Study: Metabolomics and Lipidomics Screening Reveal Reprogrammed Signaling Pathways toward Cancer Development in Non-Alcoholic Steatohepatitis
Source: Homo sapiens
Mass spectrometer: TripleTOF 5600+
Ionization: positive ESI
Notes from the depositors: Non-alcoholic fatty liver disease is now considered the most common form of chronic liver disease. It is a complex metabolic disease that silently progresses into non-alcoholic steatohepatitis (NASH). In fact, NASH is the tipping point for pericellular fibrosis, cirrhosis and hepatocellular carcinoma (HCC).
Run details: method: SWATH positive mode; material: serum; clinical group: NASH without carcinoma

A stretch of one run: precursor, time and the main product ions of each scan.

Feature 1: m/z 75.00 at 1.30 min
Ion m/z: 50.017 51.987 53.003 53.017 54.015 56.047 57.055 58.864 59.049 60.081 61.028 64.014 65.040 68.046 70.066 72.078
intensity: 5 2 12 4 5 12 7 15 100 20 4 22 10 3 11 44

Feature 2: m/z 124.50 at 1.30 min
Ion m/z: 56.050 58.066 59.050 64.017 67.054 68.984 70.066 72.082 77.038 80.948 81.031 82.945 84.046 84.081 85.083 90.977 110.011 121.029
intensity: 7 4 5 18 3 2 12 5 2 100 3 33 3 26 3 29 2 2

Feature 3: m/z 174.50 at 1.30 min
Ion m/z: 70.066 80.948 82.945 83.061 84.081 90.976 93.043 96.921 98.917 110.010 110.072 130.086 138.908 140.903 156.078 157.084 169.094 171.098
intensity: 6 100 39 4 4 46 4 8 4 3 11 4 8 5 4 5 4 6

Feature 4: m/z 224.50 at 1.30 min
Ion m/z: 80.946 82.943 90.975 96.920 98.917 106.949 138.903 148.932 158.962 164.918 177.057 191.037 191.073 200.037 202.066 203.051 216.921 219.082
intensity: 100 39 58 17 7 4 5 5 21 7 6 5 7 3 6 12 3 7

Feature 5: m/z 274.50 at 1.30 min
Ion m/z: 80.946 82.943 90.975 96.921 104.106 134.017 138.905 158.963 164.921 191.040 206.893 208.890 216.922 218.919 221.018 222.020 226.952 236.993
intensity: 100 32 26 15 19 7 10 17 8 8 18 13 30 13 72 8 14 8

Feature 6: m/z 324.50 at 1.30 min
Ion m/z: 80.948 82.945 90.977 96.922 191.042 191.075 196.864 198.862 200.041 206.893 208.891 216.922 218.920 221.019 226.951 280.091 281.095 301.142
intensity: 63 23 19 15 12 17 11 12 9 28 20 56 29 65 10 100 17 17

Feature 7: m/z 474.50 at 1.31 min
Ion m/z: 80.946 82.943 90.975 96.920 158.962 198.861 206.892 208.890 216.921 218.918 226.950 232.896 254.823 256.819 264.851 266.847 392.794 400.827
intensity: 21 11 14 11 22 16 33 23 100 38 44 19 16 22 15 14 12 11

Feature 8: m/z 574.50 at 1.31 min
Ion m/z: 158.963 206.893 208.890 216.922 218.920 226.951 232.896 254.822 256.820 258.818 264.850 266.848 382.766 390.798 392.796 400.827 450.752 460.783
intensity: 17 31 20 100 32 46 20 18 29 14 18 19 19 18 22 15 16 14

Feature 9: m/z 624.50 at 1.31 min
Ion m/z: 158.963 206.894 208.891 216.922 218.920 226.950 232.897 254.824 256.821 264.853 266.849 382.768 390.799 392.795 400.827 508.713 510.708 518.740
intensity: 20 24 15 100 34 61 28 21 32 19 19 23 19 23 17 17 17 16

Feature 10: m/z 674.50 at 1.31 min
Ion m/z: 158.962 206.892 208.889 216.920 218.918 226.950 232.895 256.819 266.849 342.866 390.799 392.795 400.827 402.822 410.856 528.765 568.664 654.711
intensity: 17 22 15 100 37 68 33 17 16 15 22 24 24 27 22 20 15 20

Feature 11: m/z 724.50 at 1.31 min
Ion m/z: 206.892 216.922 218.919 226.951 232.896 382.766 390.798 392.797 400.827 402.824 508.710 576.700 586.729 702.647 704.639 712.669 714.671 722.698
intensity: 19 100 35 66 28 19 22 31 23 23 18 20 22 19 19 23 21 19

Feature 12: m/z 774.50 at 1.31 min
Ion m/z: 216.924 218.921 226.953 232.898 382.768 390.802 392.798 402.827 508.714 518.742 644.691 752.579 760.606 762.604 764.598 768.616 770.636 772.636
intensity: 100 33 77 32 29 29 36 26 26 27 30 36 41 37 37 30 39 44

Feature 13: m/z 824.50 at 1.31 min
Ion m/z: 216.922 218.919 226.950 702.638 704.638 712.669 800.500 802.497 804.492 806.510 808.530 810.531 812.525 814.513 816.536 818.557 820.557 822.554
intensity: 100 37 91 35 37 36 49 49 38 39 59 71 54 41 45 51 69 54

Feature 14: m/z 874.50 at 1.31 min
Ion m/z: 216.923 226.952 798.500 800.500 802.500 804.489 806.498 808.522 810.529 812.517 818.562 820.561 852.616 854.573 856.594 860.632 864.604 866.588
intensity: 100 93 40 45 37 42 34 36 43 43 36 44 49 46 44 37 33 47

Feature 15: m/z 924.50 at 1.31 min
Ion m/z: 216.922 226.950 792.464 800.501 802.497 810.537 812.527 900.565 902.562 904.558 906.600 908.599 910.573 912.555 914.553 916.600 918.583 922.557
intensity: 99 100 50 73 67 63 60 44 64 63 84 54 62 59 59 59 56 54

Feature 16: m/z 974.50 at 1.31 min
Ion m/z: 216.922 226.950 232.895 790.466 800.493 818.546 828.557 952.516 954.525 956.532 958.521 960.518 962.525 964.544 966.562 968.542 970.533 972.521
intensity: 100 100 41 46 44 42 52 61 62 74 50 57 68 65 71 56 47 54

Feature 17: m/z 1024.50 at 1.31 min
Ion m/z: 216.922 226.950 1001.507 1002.486 1004.460 1006.471 1008.459 1010.503 1012.498 1013.490 1014.489 1015.500 1016.480 1017.506 1018.489 1021.499 1022.513 1024.515
intensity: 76 94 52 61 82 67 68 83 71 45 100 51 88 46 72 46 84 72

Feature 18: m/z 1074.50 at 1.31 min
Ion m/z: 216.922 226.951 1052.402 1053.486 1054.429 1056.408 1058.460 1060.416 1062.426 1063.468 1064.411 1065.456 1066.425 1067.447 1068.438 1070.426 1071.432 1072.453
intensity: 73 100 59 66 95 98 81 60 96 55 98 59 88 64 85 91 51 89

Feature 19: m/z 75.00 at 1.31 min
Ion m/z: 53.002 53.018 55.052 56.052 57.027 58.998 59.049 60.080 61.030 62.025 64.014 64.020 65.038 70.066 71.036 71.046 71.072 72.082
intensity: 21 4 12 28 7 7 100 10 36 15 10 5 8 15 3 12 5 76

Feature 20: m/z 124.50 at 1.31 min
Ion m/z: 56.048 58.063 59.047 60.078 64.014 68.981 70.064 72.080 80.946 81.030 82.944 83.051 84.044 84.079 90.976 93.044 104.105 116.073
intensity: 9 4 3 5 18 2 8 7 100 4 29 2 6 19 18 3 14 2

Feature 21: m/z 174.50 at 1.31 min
Ion m/z: 70.064 80.947 82.944 83.058 84.079 90.976 93.042 96.920 110.070 116.069 130.090 134.018 138.905 140.902 151.047 156.074 157.082 169.089
intensity: 18 100 48 7 6 48 4 8 10 4 7 5 6 5 6 5 4 4

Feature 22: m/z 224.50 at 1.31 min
Ion m/z: 80.946 82.943 90.975 96.921 98.918 134.015 138.904 148.934 158.962 159.049 164.920 177.060 191.040 191.074 202.069 203.052 219.030 219.081
intensity: 100 30 49 13 6 4 3 3 16 4 2 6 7 3 3 25 3 16

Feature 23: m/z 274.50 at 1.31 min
Ion m/z: 80.947 82.944 86.096 90.976 96.922 104.107 134.018 138.906 149.023 158.963 206.894 208.890 216.923 219.082 221.018 222.019 226.952 236.993
intensity: 100 37 10 27 17 30 8 11 8 14 14 11 25 10 85 11 8 12

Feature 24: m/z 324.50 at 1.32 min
Ion m/z: 80.947 82.945 90.976 96.921 104.107 191.041 196.864 198.861 198.974 206.893 208.891 216.922 218.920 221.019 222.023 280.092 281.095 301.140
intensity: 54 22 18 15 17 17 9 9 9 22 15 40 18 83 11 100 17 11

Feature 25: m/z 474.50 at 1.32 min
Ion m/z: 80.946 90.975 158.962 191.039 196.864 198.860 206.892 208.889 216.921 218.919 226.950 232.895 254.823 256.819 264.851 266.847 280.091 392.795
intensity: 22 13 20 14 13 16 32 22 100 41 40 20 17 27 15 17 27 13

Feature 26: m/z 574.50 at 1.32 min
Ion m/z: 158.963 198.862 206.894 208.891 216.922 218.919 226.950 232.896 254.823 256.820 258.817 264.852 266.849 382.765 390.798 392.794 440.726 450.752
intensity: 16 15 32 23 100 33 43 21 22 28 15 19 20 21 19 22 15 15

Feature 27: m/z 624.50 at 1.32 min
Ion m/z: 206.893 208.889 216.922 218.919 226.952 232.896 254.823 256.819 258.816 264.852 266.848 382.766 384.764 390.798 392.796 500.678 508.713 518.743
intensity: 28 17 100 28 56 32 29 33 19 22 22 25 17 20 21 17 19 17

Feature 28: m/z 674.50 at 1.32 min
Ion m/z: 158.962 206.893 216.922 218.919 226.950 232.895 254.822 256.820 264.851 266.848 382.764 390.798 392.795 400.826 402.824 410.854 528.771 654.712
intensity: 15 21 100 31 57 33 16 20 18 15 15 17 21 23 24 16 16 19

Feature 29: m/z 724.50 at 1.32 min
Ion m/z: 206.892 216.921 218.918 226.950 232.896 382.764 390.797 392.793 400.826 576.698 578.692 586.726 702.641 704.635 710.663 712.672 714.671 722.704
intensity: 18 100 31 64 31 22 23 29 20 19 18 20 23 26 19 24 23 21

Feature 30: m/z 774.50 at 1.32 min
Ion m/z: 216.923 218.920 226.952 232.897 392.795 508.713 634.660 636.654 644.689 654.716 752.574 758.589 760.606 762.605 764.600 768.627 770.635 772.629
intensity: 100 32 72 32 37 26 26 27 30 27 32 29 37 45 34 37 43 44

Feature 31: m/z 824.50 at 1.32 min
Ion m/z: 216.923 226.951 232.897 692.617 752.567 762.599 800.509 802.506 804.489 806.503 808.540 810.540 812.533 814.521 816.550 818.562 820.560 822.564
intensity: 100 70 33 35 35 33 46 63 46 52 53 66 61 45 37 52 66 48

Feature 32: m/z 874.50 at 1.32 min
Ion m/z: 216.923 226.952 232.897 760.609 790.472 792.469 800.501 802.501 804.484 806.481 808.529 810.535 812.528 820.555 822.555 854.588 858.630 866.563
intensity: 100 83 42 34 34 40 57 49 39 38 47 60 50 45 40 44 43 35

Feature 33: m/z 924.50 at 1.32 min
Ion m/z: 216.923 226.952 798.492 800.502 802.501 804.486 806.474 808.530 810.532 812.525 900.567 902.560 904.562 906.592 908.606 916.571 920.581 922.570
intensity: 100 87 55 84 77 58 61 58 62 80 53 55 65 76 73 65 61 56

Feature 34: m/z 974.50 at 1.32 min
Ion m/z: 216.924 226.953 782.444 790.465 794.458 828.565 952.500 954.534 955.516 956.534 958.536 960.510 962.521 964.541 966.558 968.554 970.543 972.511
intensity: 88 90 51 56 50 49 77 98 55 87 85 77 90 78 100 61 67 74

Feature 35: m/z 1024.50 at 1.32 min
Ion m/z: 216.923 226.953 808.528 810.530 1001.486 1002.474 1004.465 1006.467 1007.501 1008.474 1010.467 1012.498 1014.502 1016.499 1018.492 1020.493 1022.503 1024.503
intensity: 94 83 56 59 62 70 95 93 61 89 87 100 97 88 90 90 100 95

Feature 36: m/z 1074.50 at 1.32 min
Ion m/z: 216.923 226.952 800.502 802.502 812.525 1052.451 1054.407 1056.420 1058.422 1060.440 1061.481 1062.440 1063.474 1064.419 1066.422 1068.417 1070.468 1072.436
intensity: 51 73 58 54 42 95 93 100 74 88 59 80 45 82 74 84 53 82

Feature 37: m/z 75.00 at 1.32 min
Ion m/z: 51.026 53.003 53.019 53.039 56.051 57.055 58.066 59.049 61.031 62.027 64.014 69.042 70.065 72.081
intensity: 3 15 7 7 21 30 14 100 18 4 24 4 27 97

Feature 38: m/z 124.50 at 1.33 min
Ion m/z: 56.048 58.064 59.048 60.044 60.080 64.014 68.980 70.064 72.080 80.946 81.031 82.943 84.044 84.079 85.084 90.976 96.922 104.105
intensity: 5 5 2 1 6 19 2 9 8 100 2 43 5 20 2 23 2 15

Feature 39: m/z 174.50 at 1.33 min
Ion m/z: 60.055 70.064 80.947 82.943 84.080 90.975 96.920 98.917 110.070 116.070 130.094 138.905 140.902 151.047 156.078 157.083 158.093 171.098
intensity: 6 41 100 45 6 43 6 5 14 13 12 7 7 5 5 5 6 4

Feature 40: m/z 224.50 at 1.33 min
Ion m/z: 80.947 82.944 90.976 96.921 98.919 134.019 138.906 158.963 159.051 177.059 191.041 191.078 202.069 203.053 204.056 205.158 219.028 219.084
intensity: 100 39 46 18 7 4 4 11 6 5 13 4 4 60 8 3 3 18

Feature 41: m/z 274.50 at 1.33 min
Ion m/z: 80.947 82.944 86.097 90.976 96.922 104.107 134.019 138.906 149.023 158.963 191.040 206.895 208.891 216.923 219.083 221.018 222.021 236.993
intensity: 97 31 12 19 13 40 8 9 8 11 8 16 11 23 15 100 11 11

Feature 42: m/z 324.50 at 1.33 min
Ion m/z: 80.947 82.945 90.976 96.922 104.107 191.039 196.865 198.860 198.973 203.051 206.893 208.891 216.922 218.919 221.017 280.090 281.095 301.138
intensity: 62 25 16 15 16 18 11 10 11 14 24 17 45 18 91 100 22 11

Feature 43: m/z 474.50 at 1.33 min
Ion m/z: 80.947 90.976 158.963 191.040 196.865 198.862 206.894 208.891 216.923 218.920 226.952 232.898 254.824 256.820 258.818 264.854 266.850 280.092
intensity: 23 14 18 16 15 22 35 26 100 36 40 18 18 33 14 15 17 37

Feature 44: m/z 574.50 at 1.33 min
Ion m/z: 158.963 198.861 206.892 208.890 216.921 218.919 226.950 232.895 254.822 256.819 258.816 264.852 266.849 382.766 390.796 392.794 440.723 450.756
intensity: 14 16 36 26 100 34 40 20 24 31 18 22 21 21 19 26 15 15

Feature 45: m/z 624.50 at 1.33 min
Ion m/z: 198.861 206.892 208.890 216.923 218.920 226.952 232.897 254.822 256.819 258.816 264.852 266.849 382.767 390.799 392.798 508.715 510.707 518.740
intensity: 17 29 19 100 35 52 33 33 39 20 19 22 28 21 25 21 17 17

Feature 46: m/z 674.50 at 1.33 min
Ion m/z: 158.963 191.041 206.895 208.891 216.923 218.920 226.952 232.897 256.822 264.853 266.851 382.767 390.799 392.797 400.826 402.825 566.668 654.718
intensity: 16 17 27 17 100 35 53 30 26 18 16 18 17 21 21 21 15 16

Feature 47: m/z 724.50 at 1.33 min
Ion m/z: 206.894 216.923 218.920 226.952 232.898 256.821 382.770 390.799 392.798 400.829 576.700 586.727 702.648 704.644 710.637 712.679 714.675 722.705
intensity: 21 100 35 57 29 20 22 23 34 20 19 23 20 24 22 26 24 19

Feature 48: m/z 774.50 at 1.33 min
Ion m/z: 216.921 218.919 226.951 232.895 390.799 392.793 508.710 636.648 644.682 654.709 752.568 754.574 758.578 760.602 762.600 764.593 770.632 772.625
intensity: 100 36 73 31 33 38 29 28 29 30 33 35 31 41 50 36 46 39

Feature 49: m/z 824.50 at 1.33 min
Ion m/z: 216.921 226.951 382.766 566.669 692.611 694.612 800.500 802.496 804.492 806.508 808.537 810.533 812.526 814.519 816.511 818.561 820.564 822.558
intensity: 100 73 34 35 43 41 47 68 58 55 59 74 70 55 68 58 67 74

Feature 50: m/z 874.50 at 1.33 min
Ion m/z: 216.923 226.951 232.896 790.475 792.474 798.502 800.505 802.502 804.493 806.484 810.536 812.514 816.498 818.551 820.557 856.600 858.600 864.582
intensity: 100 88 46 46 46 49 60 61 48 47 51 56 44 47 45 47 55 44

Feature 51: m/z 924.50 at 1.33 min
Ion m/z: 216.921 226.950 788.464 790.470 792.463 796.453 798.500 800.497 802.490 804.485 810.526 812.521 814.507 902.549 906.590 908.596 914.531 922.541
intensity: 97 97 58 70 81 62 74 100 84 73 88 87 57 79 97 98 61 58

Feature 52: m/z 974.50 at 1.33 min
Ion m/z: 216.922 226.951 782.443 790.462 794.456 952.498 954.532 955.526 956.540 958.535 960.521 962.522 964.559 966.557 968.545 970.512 972.523 974.495
intensity: 81 74 55 58 56 86 87 57 100 94 78 80 82 85 62 65 71 59

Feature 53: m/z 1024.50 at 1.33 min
Ion m/z: 216.923 226.951 782.445 784.438 808.497 1002.480 1004.469 1005.479 1006.468 1008.467 1009.472 1010.472 1012.497 1014.498 1016.487 1017.489 1018.494 1020.479
intensity: 61 59 57 44 50 68 100 47 73 71 45 66 88 87 77 51 71 67

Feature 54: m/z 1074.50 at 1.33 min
Ion m/z: 216.923 226.952 790.479 798.493 800.500 802.502 818.479 1052.442 1054.417 1056.401 1058.415 1060.414 1061.456 1062.434 1064.426 1066.428 1070.429 1072.434
intensity: 57 57 52 60 63 64 53 55 77 71 65 88 52 83 90 58 71 100

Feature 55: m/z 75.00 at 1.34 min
Ion m/z: 50.013 51.982 53.001 54.002 56.047 57.031 57.055 59.048 60.077 64.014 65.038 66.036 67.020 69.046 70.063 70.076 72.079
intensity: 5 3 24 5 15 3 8 100 4 20 6 9 9 22 15 9 41

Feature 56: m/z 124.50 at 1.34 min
Ion m/z: 56.048 58.064 59.047 60.080 64.014 67.053 68.980 70.065 72.079 80.946 82.943 84.042 84.079 90.975 93.046 104.105 105.108 118.092
intensity: 4 7 3 7 13 1 2 5 9 100 34 4 17 17 2 18 1 2

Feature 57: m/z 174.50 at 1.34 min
Ion m/z: 60.056 70.065 80.948 82.945 84.081 90.976 93.043 96.922 110.072 116.071 130.095 137.069 138.052 138.906 140.903 152.035 158.091 171.098
intensity: 9 60 100 40 7 34 4 7 12 17 12 5 8 7 4 4 7 4

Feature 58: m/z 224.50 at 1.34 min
Ion m/z: 80.948 82.945 90.976 96.922 98.919 134.019 158.965 159.050 177.061 191.041 191.078 202.068 203.053 204.057 205.059 218.089 219.026 219.084
intensity: 100 39 45 17 9 6 13 4 6 14 4 6 78 18 5 5 5 16

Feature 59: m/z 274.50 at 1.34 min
Ion m/z: 80.947 82.945 86.096 90.976 96.922 104.107 104.993 134.018 158.964 203.052 206.893 208.891 216.923 219.083 221.018 222.021 236.993 258.111
intensity: 100 31 15 19 15 51 10 8 8 9 13 10 18 10 87 15 12 7

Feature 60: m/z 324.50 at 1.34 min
Ion m/z: 80.946 82.943 90.975 96.920 104.105 191.039 196.863 198.860 203.051 206.892 208.889 216.921 218.919 221.017 222.022 280.090 281.094 301.139
intensity: 62 24 17 15 15 18 12 10 27 24 17 41 20 78 10 100 18 13
